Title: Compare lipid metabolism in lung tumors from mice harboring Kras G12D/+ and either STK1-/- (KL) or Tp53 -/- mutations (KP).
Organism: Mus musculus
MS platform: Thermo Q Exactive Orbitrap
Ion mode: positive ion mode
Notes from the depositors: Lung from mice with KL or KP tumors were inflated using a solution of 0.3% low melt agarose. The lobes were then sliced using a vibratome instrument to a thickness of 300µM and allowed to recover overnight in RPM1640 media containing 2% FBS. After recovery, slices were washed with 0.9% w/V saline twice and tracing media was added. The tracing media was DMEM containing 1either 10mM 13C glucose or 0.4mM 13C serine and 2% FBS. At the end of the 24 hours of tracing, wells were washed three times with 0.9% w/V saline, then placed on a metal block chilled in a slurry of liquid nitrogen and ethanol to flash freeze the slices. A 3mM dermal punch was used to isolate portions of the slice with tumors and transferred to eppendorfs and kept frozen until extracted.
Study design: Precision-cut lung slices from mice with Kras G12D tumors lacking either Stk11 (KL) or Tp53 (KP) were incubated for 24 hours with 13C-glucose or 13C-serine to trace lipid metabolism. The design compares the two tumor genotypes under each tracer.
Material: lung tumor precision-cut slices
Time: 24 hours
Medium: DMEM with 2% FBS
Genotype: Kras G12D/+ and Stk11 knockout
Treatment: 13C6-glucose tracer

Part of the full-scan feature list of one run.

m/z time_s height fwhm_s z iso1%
710.629 1007 1.1e6 7 1 49
505.498 1008 8.8e5 12 - -
1755.538 1008 7.2e5 9 1 135
1761.495 1008 9.4e5 15 1 67
865.805 1009 3.4e6 26 - -
915.818 1010 9.2e5 31 1 27
931.792 1010 1.0e6 14 - -
675.604 1010 9.4e5 17 1 42
896.771 1011 4.6e6 2 1 65
823.758 1011 1.8e6 3 - -
660.614 1011 9.1e5 29 1 47
959.745 1011 1.8e6 14 - -
987.856 1012 9.4e5 21 - -
930.790 1012 1.3e6 18 - -
572.540 1012 8.8e5 9 1 37
883.785 1013 8.8e5 18 - -
1760.493 1013 7.9e5 14 - -
840.795 1013 6.7e5 18 - -
844.810 1013 6.5e5 15 - -
522.524 1013 8.8e5 13 1 42
932.805 1014 1.5e6 22 1 72
960.748 1014 1.1e6 15 - -
964.868 1014 7.0e5 26 1 75
836.800 1014 7.2e5 13 - -
846.756 1015 1.0e6 13 1 66
1048.833 1015 6.9e5 18 - -
609.524 1015 7.3e5 13 - -
535.508 1016 1.1e6 19 - -
1003.772 1016 7.2e5 45 - -
954.842 1017 3.9e6 58 1 63
763.655 1017 9.2e5 9 - -
885.730 1017 1.6e6 17 1 63
725.693 1018 1.7e6 15 1 65
1035.913 1018 7.0e5 54 - -
882.780 1018 3.1e6 37 - -
642.618 1018 1.3e6 16 - -
648.577 1018 1.2e6 14 - -
976.831 1018 1.0e6 7 - -
1787.511 1019 7.6e5 16 - -
832.766 1019 1.4e6 20 - -
